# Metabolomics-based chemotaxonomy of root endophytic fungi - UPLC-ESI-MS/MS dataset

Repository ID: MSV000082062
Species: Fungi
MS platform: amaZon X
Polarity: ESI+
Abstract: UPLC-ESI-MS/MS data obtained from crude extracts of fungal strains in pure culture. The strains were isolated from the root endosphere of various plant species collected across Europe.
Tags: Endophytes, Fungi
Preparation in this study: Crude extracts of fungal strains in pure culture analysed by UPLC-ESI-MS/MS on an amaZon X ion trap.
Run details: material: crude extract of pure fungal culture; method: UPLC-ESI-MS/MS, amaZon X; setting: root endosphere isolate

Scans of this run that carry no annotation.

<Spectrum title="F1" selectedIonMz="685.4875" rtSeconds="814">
<masses>282.1866 283.2407 297.0843 311.2787 312.0777 342.9602 471.2438 472.1206 597.2805 616.4517 617.4805 641.1172 648.5773 649.4137 666.5903 667.6176 667.8792 668.2495 668.5986 683.4290 683.6614 685.4908</masses>
<heights>9.1 5.6 5.3 6.0 9.2 6.0 4.4 6.3 8.9 19.6 9.8 5.3 19.8 5.7 100.0 53.7 5.3 5.2 22.6 14.8 7.3 6.1</heights>
</Spectrum>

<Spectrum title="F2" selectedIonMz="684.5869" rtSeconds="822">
<masses>247.1159 311.2195 312.0684 319.0218 469.2126 527.1158 551.7421 571.0846 601.2321 612.4281 615.4355 616.4976 640.2144 648.4370 664.5056 665.5096 666.5616 666.7249 667.2134 667.6132 668.5167 682.6614</masses>
<heights>14.1 9.7 8.6 11.6 10.2 11.6 9.7 11.6 15.5 12.1 38.2 34.3 20.4 24.9 12.1 21.7 100.0 9.5 12.1 73.1 31.0 12.4</heights>
</Spectrum>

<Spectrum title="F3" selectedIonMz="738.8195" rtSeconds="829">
<masses>236.0177 456.2038 457.1803 458.1971 474.2004 475.2209 476.2342 482.1719 482.3002 483.2088 500.1898 501.2656 696.4474</masses>
<heights>14.7 100.0 26.4 6.5 76.1 20.1 4.7 47.7 5.9 26.6 14.5 9.7 4.9</heights>
</Spectrum>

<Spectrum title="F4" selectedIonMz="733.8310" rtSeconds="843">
<masses>271.7722 308.8655 309.2244 352.0837 354.9592 376.9911 420.1783 450.0536 465.1780 480.2287 515.3336 548.1478 591.3347 627.3961 651.2451 665.4308 672.4006 689.3969 690.1791 714.4713 715.4988 717.2408</masses>
<heights>17.6 15.1 73.8 15.0 25.8 45.3 18.1 32.0 44.2 100.0 16.7 32.0 27.3 14.8 46.6 25.9 35.9 59.4 14.5 28.4 31.0 18.6</heights>
</Spectrum>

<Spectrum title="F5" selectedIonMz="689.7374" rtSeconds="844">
<masses>245.8342 349.0224 383.7750 407.9591 488.0528 517.2996 522.2093 549.4595 560.3389 599.2409 619.2094 620.3345 622.4826 623.4703 625.1719 627.4592 628.3666 644.4708 645.3928 652.3676 653.3829 672.6052</masses>
<heights>6.3 8.8 7.7 10.5 6.6 7.2 11.7 11.4 6.6 19.0 14.2 6.0 100.0 26.5 7.6 6.1 8.4 35.2 16.4 8.4 29.8 16.1</heights>
</Spectrum>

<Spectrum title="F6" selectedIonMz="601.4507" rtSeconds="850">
<masses>264.0915 265.1272 282.1224 564.4196 565.5133 566.4366 582.4908 583.4680 584.4554</masses>
<heights>3.5 9.4 6.2 18.1 6.5 3.6 100.0 42.0 11.2</heights>
</Spectrum>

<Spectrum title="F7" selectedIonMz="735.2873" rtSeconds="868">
<masses>283.8655 384.9934 385.2925 385.9146 501.2054 502.1763 503.9323 518.3015 519.1826 520.2808 521.1912 533.0945 652.9129 653.2820 653.7945 654.3265 655.3079 656.0872 658.5532 717.3970 733.3820 733.7314</masses>
<heights>11.2 15.9 6.9 7.4 34.0 47.7 8.6 15.3 36.8 42.3 13.0 11.6 28.0 14.9 10.1 100.0 9.7 9.1 12.4 11.1 21.2 8.1</heights>
</Spectrum>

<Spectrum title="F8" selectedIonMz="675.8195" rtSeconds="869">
<masses>285.8660 311.2408 388.9150 418.8513 433.9594 504.2095 514.0227 541.1307 541.3722 542.2100 544.3030 556.2559 558.2719 592.2559 593.1204 594.2672 595.3060 602.2406 630.4844 631.5547 657.3545 659.5080</masses>
<heights>30.5 51.2 22.2 28.5 42.8 22.4 15.1 100.0 22.0 19.2 40.1 21.5 22.5 55.2 85.2 62.8 22.4 20.8 61.9 37.0 36.7 15.0</heights>
</Spectrum>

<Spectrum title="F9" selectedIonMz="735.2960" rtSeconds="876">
<masses>297.0218 386.0925 386.2424 401.2408 458.8170 462.9594 469.0844 490.8345 501.1292 502.0943 520.3032 532.3342 567.2104 575.3027 633.2717 652.1156 653.1666 654.2993 655.3948 657.0215 657.6781 733.5370</masses>
<heights>8.4 7.6 5.9 8.5 9.4 13.8 8.5 5.9 6.5 36.9 6.8 10.8 24.9 9.0 12.7 16.0 14.7 52.7 13.3 9.0 8.8 100.0</heights>
</Spectrum>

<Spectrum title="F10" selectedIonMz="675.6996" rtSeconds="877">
<masses>255.1467 263.2721 264.2093 379.0549 391.1476 394.9905 406.9925 418.9003 419.9808 447.2129 505.3192 519.2609 534.2064 541.2463 555.3654 579.2738 593.4012 595.2095 609.2823 619.1778 619.3716 620.2720</masses>
<heights>15.4 19.9 15.8 17.7 23.1 14.8 13.4 31.3 14.7 16.6 19.8 11.8 19.5 100.0 16.7 11.8 18.2 18.1 18.0 20.8 15.0 10.0</heights>
</Spectrum>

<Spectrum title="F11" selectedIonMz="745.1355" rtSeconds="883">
<masses>551.1694 607.2678 608.3132 663.3499 664.0908 664.3846 665.0566 665.4119 666.2982 675.3127 676.3280</masses>
<heights>3.8 12.0 5.8 100.0 8.3 69.1 3.5 10.5 3.0 7.5 3.9</heights>
</Spectrum>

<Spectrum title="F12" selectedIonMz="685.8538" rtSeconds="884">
<masses>262.8970 299.0244 337.0218 395.0844 513.2094 535.0228 602.9640 603.4008 605.2101 607.2405 616.4034 621.4343 627.1163 640.3030 647.3355 647.6370 649.2729 665.5817 666.3512 666.5735 667.4919 683.3185</masses>
<heights>14.6 8.5 10.1 7.2 10.0 14.8 7.3 5.1 5.6 6.3 6.0 5.0 6.2 17.2 12.7 8.6 5.2 100.0 13.3 17.2 14.3 18.8</heights>
</Spectrum>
